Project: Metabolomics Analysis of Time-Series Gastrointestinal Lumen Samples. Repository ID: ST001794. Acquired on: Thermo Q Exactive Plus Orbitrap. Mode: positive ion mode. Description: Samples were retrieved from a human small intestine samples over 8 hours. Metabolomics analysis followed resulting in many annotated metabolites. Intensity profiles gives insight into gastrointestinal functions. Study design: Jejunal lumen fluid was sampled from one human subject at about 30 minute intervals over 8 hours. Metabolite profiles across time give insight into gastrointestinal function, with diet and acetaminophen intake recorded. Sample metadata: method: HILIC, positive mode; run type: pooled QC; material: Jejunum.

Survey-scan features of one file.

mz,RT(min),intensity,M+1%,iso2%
108.3265,4.88,1.0e6,-,-
116.8348,4.88,8.1e5,-,-
145.1015,4.88,7.4e5,-,-
103.8239,4.88,7.2e5,-,-
131.0858,4.88,6.8e5,-,-
108.3288,4.88,6.1e5,-,-
107.0858,4.88,5.2e5,-,-
116.8374,4.88,5.1e5,-,-
79.0544,4.88,5.0e5,-,-
433.1513,4.88,3.5e5,-,-
108.0780,4.89,2.4e6,-,-
339.2690,4.89,1.8e6,30,-
105.0701,4.89,1.7e6,9,-
286.2748,4.89,8.7e5,-,-
201.1643,4.89,6.5e5,-,-
133.1015,4.89,6.2e5,-,-
434.8023,4.89,4.5e5,-,-
103.8261,4.89,4.1e5,-,-
159.1172,4.89,4.1e5,-,-
135.1172,4.89,2.2e5,-,-
103.5731,4.90,2.4e6,-,-
103.5753,4.90,1.5e6,-,-
321.2585,4.90,4.8e5,-,-
117.0859,4.90,2.8e5,-,-
494.3598,4.91,8.7e5,-,-
128.0623,4.91,7.3e5,-,-
129.0701,4.91,6.3e5,-,-
158.0817,4.91,4.1e5,-,-
119.0858,4.91,1.1e6,-,-
95.0494,4.91,6.0e5,-,-
143.0858,4.91,4.9e5,-,-
121.1015,4.91,4.4e5,-,-
81.0701,4.91,4.2e5,-,-
433.4774,4.91,3.0e5,-,-
147.1172,4.92,4.1e5,-,-
881.6260,4.92,3.7e5,-,-
177.1279,4.92,3.6e5,-,-
84.0810,4.93,7.8e5,-,-
495.3645,4.93,2.8e5,-,-
301.1192,4.94,3.5e5,-,-
130.1593,4.94,2.9e5,-,-
208.0625,4.94,2.7e5,-,-
391.2851,4.94,2.3e5,-,-
412.2861,4.95,2.5e5,-,-
448.3071,4.96,2.3e6,28,-
430.2965,4.96,1.3e6,29,-
506.3309,4.96,5.8e5,-,-
214.0746,4.96,4.5e5,-,-
105.0450,4.96,2.7e5,-,-
304.1770,4.96,4.4e5,-,-
367.1300,4.96,3.1e5,-,-
157.1015,4.96,2.9e5,-,-
169.1016,4.96,2.4e5,-,-
447.6963,4.97,3.7e5,-,-
432.3565,4.98,4.1e5,-,-
141.0702,4.98,3.5e5,-,-
80.0496,4.98,3.3e5,-,-
142.0781,4.98,2.7e5,-,-
112.8315,4.99,7.7e5,-,-
115.0545,4.99,7.1e5,-,-
432.2847,4.99,6.4e5,-,-
159.1172,4.99,3.2e5,-,-
112.8290,4.99,1.2e6,-,-
194.1181,4.99,3.3e5,-,-
155.0858,4.99,2.9e5,-,-
286.2020,5.00,1.8e6,22,-
454.3334,5.00,3.1e5,-,-
60.0447,5.01,1.2e6,-,-
119.0687,5.01,3.7e5,-,-
452.9716,5.01,3.1e5,-,-
124.0760,5.02,2.0e6,-,-
308.1864,5.02,1.9e6,20,-
214.1482,5.03,6.0e5,-,-
118.1229,5.03,3.5e5,-,-
216.1025,5.04,7.5e5,-,-
152.1074,5.04,6.7e5,-,-
180.1024,5.04,3.3e5,-,-
338.3426,5.05,7.7e5,27,-
473.3079,5.05,5.0e5,-,-
168.1235,5.05,2.4e5,-,-
379.2964,5.06,6.8e5,29,-
116.1436,5.06,3.2e5,-,-
192.0659,5.06,3.9e5,-,-
431.3854,5.06,2.7e5,-,-
142.1594,5.06,2.3e5,-,-
128.1072,5.06,2.2e5,-,-
62.5964,5.07,2.7e5,-,-
203.1395,5.07,2.6e5,-,-
111.0556,5.07,2.3e5,-,-
77.0388,5.08,1.9e6,-,-
214.1023,5.08,1.1e6,-,-
289.0477,5.08,6.4e5,-,-
214.0745,5.08,5.2e5,-,-
134.0815,5.08,4.5e5,-,-
305.1617,5.08,4.0e5,-,-
214.1092,5.08,2.4e5,-,-
310.2022,5.09,8.5e5,-,-
214.1456,5.09,7.5e5,-,-
456.3330,5.09,3.4e5,-,-
172.1197,5.09,1.6e6,-,-
137.0461,5.09,9.3e5,-,-
113.7309,5.09,4.2e5,-,-
291.0458,5.09,2.9e5,-,-
89.0599,5.09,2.3e5,-,-
228.1228,5.10,9.4e5,-,-
231.1416,5.10,7.6e5,-,-
118.0823,5.11,1.9e6,-,-
60.0447,5.11,1.2e6,-,-
136.0485,5.11,7.8e5,-,-
175.1386,5.11,6.9e5,-,-
292.0664,5.11,5.0e5,-,-
116.0790,5.11,4.7e5,-,-
139.0673,5.11,3.3e5,-,-
60.0811,5.11,2.5e5,-,-
210.0767,5.12,1.7e6,7,-
166.1230,5.12,6.9e5,-,-
214.1502,5.12,5.3e5,-,-
84.0639,5.12,3.7e5,-,-
160.1085,5.12,3.6e5,-,-
204.1025,5.12,3.0e5,-,-
294.0646,5.12,2.9e5,-,-
498.3435,5.12,2.4e5,-,-
114.0446,5.12,1.8e6,-,-
88.1123,5.12,1.7e6,-,-
152.0710,5.14,7.8e5,-,-
214.0325,5.14,6.8e5,-,-
386.2911,5.14,6.6e5,24,-
104.0708,5.14,2.9e5,-,-
151.0969,5.15,5.0e5,-,-
190.0866,5.15,3.0e5,-,-
624.4424,5.15,4.7e5,33,-
166.0867,5.15,3.8e5,-,-
343.2966,5.15,3.0e5,-,-
226.2174,5.15,2.2e5,-,-
621.4238,5.16,7.9e5,46,-
384.2753,5.16,5.8e5,28,-
512.2686,5.16,3.0e5,-,-
472.3432,5.17,1.5e6,30,7
490.3539,5.17,1.1e6,30,-
530.3466,5.17,4.9e5,25,-
330.2282,5.17,4.8e5,-,-
454.3328,5.17,3.7e5,-,-
260.1863,5.17,2.1e5,-,-
128.0821,5.18,5.8e5,-,-
566.4199,5.18,4.9e5,30,-
74.0966,5.19,1.5e6,-,-
515.3162,5.19,9.3e5,24,-
506.3485,5.19,3.4e5,30,-
551.4068,5.20,5.3e5,38,-
84.0810,5.21,9.9e5,-,-
94.0653,5.21,7.9e5,-,-
142.0042,5.21,2.2e5,-,-
88.1123,5.22,1.8e6,-,-
392.2552,5.23,1.4e6,20,-
493.3648,5.23,1.1e6,30,-
465.3333,5.23,1.1e6,34,-
543.3477,5.23,7.8e5,39,-
508.3764,5.23,7.7e5,-,-
136.0760,5.23,6.8e5,-,-
520.2716,5.23,6.6e5,28,-
100.1123,5.23,6.4e5,-,-
699.2861,5.23,4.4e5,62,-
412.2858,5.23,2.2e5,-,-
192.1249,5.23,9.9e5,14,-
431.3852,5.23,4.5e5,28,-
282.1554,5.23,3.6e5,-,-
60.0447,5.24,1.8e6,-,-
84.0810,5.24,1.2e6,-,-
115.0756,5.24,2.6e5,-,-
132.1022,5.25,6.3e5,-,-
146.9807,5.26,1.1e6,-,-
214.1466,5.26,6.4e5,-,-
61.0400,5.26,5.2e5,-,-
129.1025,5.26,3.4e5,-,-
165.0915,5.27,4.2e5,-,-
204.1026,5.27,2.7e5,-,-
214.1091,5.27,2.6e5,-,-
429.3737,5.27,2.2e5,-,-
180.1599,5.27,2.4e5,-,-
509.3793,5.27,2.3e5,-,-
214.1505,5.28,5.0e5,-,-
79.0214,5.30,2.7e5,-,-
103.9558,5.30,3.2e5,-,-
428.3166,5.30,2.2e5,-,-
86.0966,5.31,1.9e6,7,-
105.1106,5.31,1.9e6,-,-
88.1123,5.32,1.9e6,7,-
102.1281,5.32,1.8e6,-,-
180.1024,5.32,3.2e5,-,-
255.1134,5.32,2.8e5,-,-
717.5920,5.33,1.3e6,39,10
112.0509,5.33,5.5e5,-,-
545.3631,5.33,4.8e5,-,-
358.2597,5.33,2.3e5,-,-
392.2554,5.33,5.3e5,25,-
258.1094,5.33,4.4e5,-,-
214.0343,5.34,6.9e5,-,-
247.1665,5.35,1.1e6,-,-
104.4002,5.35,6.5e5,-,-
259.1481,5.35,3.9e5,-,-
461.3748,5.35,3.7e5,-,-
114.1607,5.35,3.4e5,-,-
517.3318,5.35,2.8e5,-,-
438.2988,5.35,2.6e5,-,-
112.1575,5.35,7.4e5,-,-
103.8145,5.35,7.0e5,-,-
104.4012,5.35,6.2e5,-,-
60.0641,5.35,4.4e5,-,-
162.1129,5.35,3.1e5,-,-
232.0974,5.36,1.7e6,9,-
60.0811,5.36,5.0e5,-,-
529.2957,5.36,4.6e5,-,-
92.0371,5.36,3.7e5,-,-
114.0916,5.37,4.6e5,-,-
195.1579,5.38,2.2e5,-,-
531.3476,5.39,8.8e5,36,-
478.2998,5.39,8.4e5,36,-
496.3104,5.39,5.4e5,28,-
559.3790,5.39,3.5e5,-,-
514.3208,5.40,1.2e6,29,-
288.1925,5.40,7.9e5,-,-
589.3037,5.40,2.7e5,-,-
536.3029,5.40,2.6e5,-,-
302.1970,5.40,2.2e5,-,-
509.3596,5.41,4.7e5,-,-
692.4493,5.41,2.5e5,-,-
146.9807,5.41,1.0e6,-,-
472.3045,5.41,9.9e5,28,-
481.3285,5.41,8.3e5,26,-
253.0939,5.41,5.8e5,-,-
434.2030,5.41,2.8e5,-,-
400.2704,5.41,2.2e5,-,-
88.1123,5.42,1.9e6,-,-
74.0966,5.42,1.7e6,-,-
158.0928,5.42,1.6e6,9,-
102.1280,5.42,1.6e6,-,-
124.0872,5.42,5.6e5,-,-
152.1074,5.42,2.8e5,-,-
275.0758,5.42,2.7e5,-,-
163.1234,5.42,2.4e5,-,-
77.0388,5.43,1.6e6,7,-
551.4072,5.43,1.2e6,31,-
525.3546,5.43,3.3e5,31,-
506.3487,5.44,1.8e6,34,4
402.2861,5.44,8.2e5,26,-
528.3311,5.44,3.6e5,35,-
488.3377,5.44,3.2e5,-,-
395.2915,5.44,3.1e5,-,-
564.4023,5.44,2.7e5,-,-
197.1024,5.44,2.3e5,-,-
219.0844,5.45,2.4e6,8,-
524.3732,5.45,1.7e6,26,-
548.3713,5.45,3.4e5,-,-
60.4809,5.45,2.9e5,-,-
566.3234,5.45,2.4e5,-,-
226.1445,5.46,5.1e5,-,-
494.3601,5.46,2.3e5,-,-
480.3459,5.46,2.2e5,-,-
542.3254,5.48,1.5e6,29,-
137.0713,5.48,4.2e5,-,-
383.3277,5.48,3.4e5,-,-
510.3567,5.49,1.7e6,28,6
118.0865,5.49,5.6e5,-,-
234.1355,5.50,3.6e5,-,-
121.9665,5.50,2.6e5,-,-
246.1706,5.50,1.3e6,-,-
499.3039,5.50,5.2e5,-,-
528.3003,5.50,3.1e5,-,-
481.2940,5.50,2.6e5,-,-
130.0827,5.50,2.6e5,-,-
184.0738,5.51,7.1e5,-,-
125.0001,5.51,2.5e5,-,-
98.9844,5.51,2.4e5,-,-
545.3636,5.52,1.8e6,-,-
550.3878,5.52,3.9e5,-,-
124.0828,5.52,3.7e5,-,-
517.1093,5.53,4.5e5,-,-
128.0623,5.53,3.5e5,-,-
145.1015,5.53,3.4e5,-,-
201.1643,5.53,3.0e5,-,-
509.2887,5.53,2.3e5,-,-
131.0858,5.53,2.2e5,-,-
93.0701,5.53,2.2e5,-,-
116.3220,5.53,2.2e5,-,-
77.0387,5.53,1.8e6,-,-
129.3304,5.53,1.7e6,-,-
116.0686,5.53,1.4e6,17,-
91.0544,5.53,1.3e6,-,-
558.3585,5.53,1.2e6,29,-
129.3335,5.53,1.0e6,-,-
105.0701,5.53,9.6e5,-,-
116.0712,5.53,8.9e5,-,-
126.0223,5.53,7.1e5,-,-
120.5712,5.53,7.1e5,-,-
119.0858,5.53,5.2e5,-,-
120.5740,5.53,4.5e5,-,-
129.5812,5.53,4.4e5,-,-
517.1251,5.53,4.1e5,-,-
116.3194,5.53,3.7e5,-,-
339.2691,5.53,3.3e5,-,-
129.5842,5.53,3.0e5,-,-
107.0858,5.53,3.0e5,-,-
133.1014,5.53,2.8e5,-,-
129.0701,5.53,2.6e5,-,-
499.3213,5.53,2.6e5,-,-
125.3274,5.53,2.3e5,-,-
125.0738,5.54,1.4e6,-,-
485.2895,5.54,1.1e6,-,-
214.1012,5.54,1.0e6,-,-
125.0767,5.54,9.2e5,-,-
517.5456,5.54,4.6e5,-,-
500.5077,5.54,4.4e5,-,-
125.3246,5.54,4.0e5,-,-
304.1765,5.54,3.4e5,-,-
115.0544,5.54,2.9e5,-,-
79.0544,5.54,2.5e5,-,-
462.2686,5.54,2.4e5,-,-
81.0700,5.54,2.2e5,-,-
548.3730,5.55,6.5e5,-,-
60.4809,5.55,4.0e5,-,-
233.1502,5.55,2.9e5,-,-
593.3349,5.56,2.4e6,39,-
131.0904,5.56,7.0e5,-,-
214.0349,5.56,6.4e5,-,-
131.0935,5.56,4.0e5,-,-
597.3564,5.56,3.1e5,-,-
498.2895,5.56,8.2e5,27,-
515.3162,5.56,4.3e5,-,-
480.2790,5.56,3.7e5,-,-
138.0916,5.57,1.6e6,12,-
741.2779,5.57,1.0e6,60,-
130.5866,5.57,7.9e5,-,-
130.5897,5.57,4.4e5,-,-
137.0713,5.57,3.5e5,-,-
114.0665,5.57,2.8e5,-,-
100.1123,5.57,2.4e5,-,-
542.3252,5.58,2.1e6,28,-
448.3067,5.58,1.3e6,36,-
430.2961,5.58,7.6e5,37,-
495.3806,5.58,4.5e5,-,-
580.4100,5.58,3.6e5,-,-
431.3853,5.58,2.5e5,-,-
114.0916,5.59,4.1e5,-,-
127.5866,5.59,4.1e5,-,-
416.3019,5.59,4.0e5,-,-
259.1481,5.59,3.2e5,-,-
568.4098,5.59,2.8e5,-,-
127.5896,5.59,2.2e5,-,-
468.3096,5.60,1.0e6,-,-
130.0827,5.60,6.9e5,-,-
174.1492,5.60,6.0e5,-,-
578.3938,5.60,5.9e5,-,-
573.3588,5.60,4.6e5,-,-
130.0858,5.60,4.2e5,-,-
465.2509,5.61,1.6e6,28,-
508.3412,5.61,1.2e6,27,-
214.1486,5.61,6.3e5,-,-
439.3653,5.61,3.6e5,-,-
499.4034,5.61,2.1e5,-,-
85.1323,5.61,1.6e6,-,-
124.3335,5.61,1.3e6,-,-
184.0739,5.61,8.3e5,-,-
124.3364,5.61,7.9e5,-,-
98.9844,5.61,3.7e5,-,-
478.3304,5.61,3.1e5,-,-
402.2858,5.61,3.1e5,-,-
540.3787,5.62,7.0e5,17,-
125.0001,5.62,5.3e5,-,-
534.2966,5.62,4.3e5,-,-
86.0966,5.62,3.0e5,-,-
194.1180,5.63,7.5e5,-,-
480.3090,5.63,5.0e5,-,-
503.3154,5.63,3.4e5,-,-
508.3758,5.63,2.3e5,-,-
358.2710,5.64,8.2e5,11,-
247.1185,5.64,4.1e5,-,-
436.1977,5.64,3.5e5,-,-
746.3972,5.64,3.1e5,-,-
379.2966,5.65,5.4e5,-,-
123.5789,5.65,2.8e5,-,-
105.0450,5.65,2.1e5,-,-
504.3151,5.65,2.2e6,36,-
773.3048,5.65,1.6e6,49,12
218.0816,5.65,1.6e6,15,-
63.9289,5.65,8.0e5,-,-
214.1445,5.65,4.9e5,-,-
79.0214,5.65,3.1e5,-,-
437.3497,5.65,3.0e5,-,-
143.8408,5.65,2.9e5,-,-
63.9299,5.65,2.9e5,-,-
64.0403,5.65,2.3e5,-,-
713.2827,5.65,2.2e5,-,-
603.4055,5.66,2.4e6,35,-
214.0805,5.66,1.2e6,-,-
169.2575,5.66,1.1e6,-,-
482.3606,5.66,1.1e6,22,-
306.2799,5.66,1.1e6,-,-
66.1156,5.66,5.7e5,-,-
580.3290,5.66,5.6e5,23,-
492.3096,5.66,5.0e5,-,-
